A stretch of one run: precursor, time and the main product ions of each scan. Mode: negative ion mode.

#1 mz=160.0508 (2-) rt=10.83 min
Top (> 70 %): 133.0505
High (30–70 %): 133.0392	160.0499
Mid (10–30 %): 65.0133	65.9973	91.0289	106.0399	118.0395	119.0241
Low (≤ 10 %): 66.0085	67.0288	77.0132	81.0448	82.0400	92.0241	105.0444	107.0234	118.0283	120.0314	120.0426	130.0396	131.9834	132.0557	142.0398

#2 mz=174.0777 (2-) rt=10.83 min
Top (> 70 %): 65.0133	132.0555	146.9602	147.0663
High (30–70 %): 82.0398	91.0288	105.0445	106.0398	133.0393	133.0506	134.0587	147.0547
Mid (10–30 %): 65.9973	66.0085	92.0240	118.9648	120.0553	121.0507	131.0348	146.0708	147.0184	147.0304	156.0551	174.0785
Low (≤ 10 %): 68.0129	107.0349	108.0553	121.0394

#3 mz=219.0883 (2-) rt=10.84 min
Top (> 70 %): 82.0397
High (30–70 %): 65.9972	81.0445	83.0237	106.0397	107.0234	109.0394	120.0551	121.0395	132.0553	133.0392	135.0552	136.0502	148.0501	150.0658	160.0501	162.0654	177.0769	192.0770	219.0871
Mid (10–30 %): 65.0135	97.0393	121.0495	122.0340	123.0554	124.0505	148.0623	213.9765

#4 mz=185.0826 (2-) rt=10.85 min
Top (> 70 %): 158.0340	185.0834
High (30–70 %): 65.0132	91.0289	144.0553	158.0702
Mid (10–30 %): 65.9974	66.0086	89.0133	98.0236	105.0448	106.0399	115.0287	116.0243	117.0449	130.0397	131.0349	131.0602	132.0555	142.0400	145.0383	157.0509	158.0466	158.0567	170.0585
Low (≤ 10 %): 92.0241	120.0556	143.0608

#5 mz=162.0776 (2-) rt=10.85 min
Top (> 70 %): 120.0554	135.0553
High (30–70 %): 65.0134	91.0291	121.0396	121.0508
Mid (10–30 %): 65.9974	66.0084	67.0288	68.0129	81.0446	82.0398	92.0241	93.0446	94.0287	94.0396	105.0445	106.0398	109.0393	119.0478	119.0603	132.0558	134.0348	135.0667	136.0507	162.0782
Low (≤ 10 %): 82.0285	122.0465

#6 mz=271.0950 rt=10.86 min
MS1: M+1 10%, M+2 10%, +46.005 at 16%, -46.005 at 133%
Top (> 70 %): 106.0396	244.0831	271.0948
High (30–70 %): 65.0137	68.0128	82.0399	83.0237	92.0239	109.0392	121.0393	122.0349	132.0549	136.0502	175.0602	185.0825	187.0619	201.0773	212.9895	244.1213

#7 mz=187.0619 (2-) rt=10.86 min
Top (> 70 %): 160.0502
High (30–70 %): 121.0506	133.0393	187.0605
Mid (10–30 %): 65.0132	65.9974	66.0086	91.0289	106.0399	118.0398	119.0240	130.0401	132.0558	133.0505	144.0554	145.0506	146.0351	147.0427
Low (≤ 10 %): 68.0128	92.0241	105.0443	107.0236	117.0443	122.0539	134.0347	142.0396	146.0708	157.0509

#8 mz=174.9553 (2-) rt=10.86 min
Top (> 70 %): 146.9602
High (30–70 %): 134.0348	148.0504
Mid (10–30 %): 65.0133	65.9973	91.0290	105.0446	106.0400	107.0238	118.9650	121.0396	132.0555	133.0395	133.0509	157.0509
Low (≤ 10 %): 67.0288	68.0130	81.0443	82.0398	92.0239	93.0083	118.0398	120.0553	122.0348	135.0425	145.0509	147.0667	174.9558

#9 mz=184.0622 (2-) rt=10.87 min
Top (> 70 %): 157.0508
Mid (10–30 %): 65.0132	115.0291	130.0398	184.0633
Low (≤ 10 %): 89.0130	91.0289	106.0401	116.0246	142.0395	143.0352	144.0427

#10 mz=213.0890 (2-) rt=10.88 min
Top (> 70 %): 171.0671
High (30–70 %): 65.0133	66.0085	83.0239	106.0399	121.0509	144.0554	186.0650	186.0815	213.0898
Mid (10–30 %): 65.9973	82.0399	91.0288	92.0241	118.0399	120.0555	130.0401	132.0555	133.0397	133.0510	144.0440	145.0394	145.0508	147.0666	159.0535	159.0681	172.0626
Low (≤ 10 %): 158.0712

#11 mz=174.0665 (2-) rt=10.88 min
Top (> 70 %): 132.0554	146.9601	147.0666
High (30–70 %): 65.0133	82.0398	105.0446	106.0397	133.0508	134.0588	147.0550	174.0636
Mid (10–30 %): 65.9973	66.0084	81.0446	91.0289	92.0242	108.0555	118.9651	120.0555	121.0506	131.0353	133.0394	147.0285
Low (≤ 10 %): 119.0237	120.0189	121.0403	146.0708	156.0556

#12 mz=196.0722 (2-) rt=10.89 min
Top (> 70 %): 169.0510
High (30–70 %): 142.0400
Mid (10–30 %): 65.0132	91.0290	106.0399	109.0393	123.0550	130.0399
Low (≤ 10 %): 50.5806	66.5791	68.0129	82.0399	89.0129	97.0398	98.0236	125.0344	129.0320	131.0358	144.0554	146.9623	151.8965	154.0395	155.0356	169.0756

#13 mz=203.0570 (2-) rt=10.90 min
Top (> 70 %): 82.0398	106.0396	132.0558	133.0506	134.0344	176.0445	176.0804
High (30–70 %): 65.0132	65.9975	68.0128	81.0445	83.0237	91.0288	105.0443	108.0553	109.0393	120.0560	121.0393	121.0505	130.0396	133.0394	134.0714	148.0500	149.0337	160.0502	161.0825	162.0659	203.0570

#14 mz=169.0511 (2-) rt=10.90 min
Top (> 70 %): 142.0399
High (30–70 %): 169.0510
Mid (10–30 %): 115.0289	129.0320
Low (≤ 10 %): 50.3724	58.0287	65.0134	82.0400	89.0133	91.0285	96.0555	97.0392	101.0137	116.0241	126.0297	127.0496	128.0246	139.0611	154.0280

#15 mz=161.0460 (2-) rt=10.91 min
Top (> 70 %): 134.0347
High (30–70 %): 65.0133	91.0289	161.0456
Mid (10–30 %): 65.9972	66.0084	67.0289	96.0555	104.0240	106.0399	107.0241	118.0397	119.0241	119.0604	120.0191	120.0553	121.0269	133.0510	134.0525
Low (≤ 10 %): 81.0447	92.0130	92.0241	93.0447	110.0712	131.0350	132.9799	134.0704	143.0351

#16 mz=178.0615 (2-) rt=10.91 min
Top (> 70 %): 82.0398	109.0395	136.0506	151.0499	178.0598
High (30–70 %): 65.0133	65.9973	67.0290	81.0447	106.0400	119.0242	121.0394	135.0553	137.0347	148.0504	151.0618	160.0506
Mid (10–30 %): 66.0085	68.0131	91.0291	95.0238	105.0444	107.0237	108.0554	110.0347	121.0504	124.0505	135.0667

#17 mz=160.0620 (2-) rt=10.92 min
Top (> 70 %): 133.0505
High (30–70 %): 133.0392
Mid (10–30 %): 65.0133	91.0289	106.0398	119.0240	120.0427	132.0556
Low (≤ 10 %): 65.9974	66.0085	67.0288	81.0446	82.0396	92.0243	105.0445	117.0442	118.0283	118.0395	120.0314	130.0405	131.9831	142.0395	160.0627

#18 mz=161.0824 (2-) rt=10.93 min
Top (> 70 %): 134.0347
High (30–70 %): 65.0132	91.0290	161.0823
Mid (10–30 %): 65.9973	92.0245	96.0556	106.0401	107.0237	118.0400	119.0240	119.0603	120.0191	120.0556	121.0273	134.0706
Low (≤ 10 %): 64.0180	66.0084	67.0289	81.0445	82.0397	92.0131	93.0443	104.0239	110.0711	133.0402	133.0505	143.0353

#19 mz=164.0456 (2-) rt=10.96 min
Top (> 70 %): 82.0398	91.0290	122.0349	137.0349	164.0449
High (30–70 %): 65.0133	65.9973	81.0445	83.0239	95.0238	109.0394	121.0397	121.0508	122.0547
Mid (10–30 %): 66.0084	67.0290	68.0128	94.0397	105.0448	106.0400	107.0242	119.0245	120.0560	122.0705	123.0191	123.0550	136.0506	137.0553

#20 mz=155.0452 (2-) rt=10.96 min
Top (> 70 %): 128.0243
High (30–70 %): 89.0132	101.0131
Mid (10–30 %): 58.0286	65.0133	75.3105	82.0396	83.0237	83.4449	84.0441	85.0396	90.0081	98.0236	110.0231	112.0505	113.0344	113.0706	125.0338
Low (≤ 10 %): 59.0300	67.4198	68.0129	96.0078	110.0350	113.0129	120.3001	134.4603	135.4979	139.3372

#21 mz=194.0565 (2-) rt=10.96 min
Top (> 70 %): 91.0290
High (30–70 %): 68.0129	82.0397	121.0396	167.0338
Mid (10–30 %): 65.0133	65.9972	81.0444	83.0240	106.0398	109.0395	110.0237	110.0347	123.0558	124.0501	125.0343	126.0300	134.0344	140.0237
Low (≤ 10 %): 58.0285	97.0392	98.0234	107.0239	121.0490	130.0393	137.0345	151.0497	152.0451

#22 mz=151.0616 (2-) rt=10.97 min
Top (> 70 %): 83.0238	109.0396
High (30–70 %): 81.0446	82.0399	110.0347	124.0501	151.0619
Mid (10–30 %): 65.0132	65.9973	66.0086	67.0290	68.0130	68.0242	80.0493	82.0285	94.0399	97.0393	98.0350	108.0556	109.0513	110.0240	110.0426	121.0502	123.0555	124.0396	133.0400	133.0508	134.0353

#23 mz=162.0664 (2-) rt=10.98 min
Top (> 70 %): 120.0555	135.0550	162.0657
High (30–70 %): 65.0133	91.0288	121.0394	121.0505
Mid (10–30 %): 65.9975	67.0290	68.0128	81.0446	82.0285	82.0399	92.0240	93.0445	94.0285	94.0397	105.0444	107.0236	109.0394	119.0474	119.0604	132.0553	134.0346	135.0187	135.0664	136.0506
Low (≤ 10 %): 106.0395

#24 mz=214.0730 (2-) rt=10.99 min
Top (> 70 %): 187.0619
High (30–70 %): 65.0132	106.0399	160.0505	214.0731
Mid (10–30 %): 65.9973	82.0397	91.0287	92.0239	105.0445	109.0395	118.0398	119.0236	130.0401	132.0550	133.0393	134.0347	144.0559	145.0507	146.0353	148.0504	157.0514	171.0668	172.0496	172.0635	173.0457	186.0774	187.0979

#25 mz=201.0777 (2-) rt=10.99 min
Top (> 70 %): 174.0643	201.0761
High (30–70 %): 65.0133	82.0399	106.0398	132.0555	133.0394	147.0551	159.0667	160.0500	174.0788
Mid (10–30 %): 65.9973	66.0085	81.0446	91.0289	92.0243	105.0446	118.0398	119.0236	120.0555	121.0395	121.0507	130.0399	133.0508	144.0556	146.0715	147.0667	156.0559

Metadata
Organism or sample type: Homo sapiens
Mass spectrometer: Thermo Q Exactive HF hybrid Orbitrap
Preparation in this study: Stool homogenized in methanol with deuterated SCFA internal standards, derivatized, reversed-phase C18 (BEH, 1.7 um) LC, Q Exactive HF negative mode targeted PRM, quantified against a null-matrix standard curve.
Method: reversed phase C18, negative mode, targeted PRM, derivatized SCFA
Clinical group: no peanut allergy
Material: stool
Time: mid-childhood
This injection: chromatography: Reversed phase; Acquity BEH C18 (150 x 2mm, 1.7um)
Data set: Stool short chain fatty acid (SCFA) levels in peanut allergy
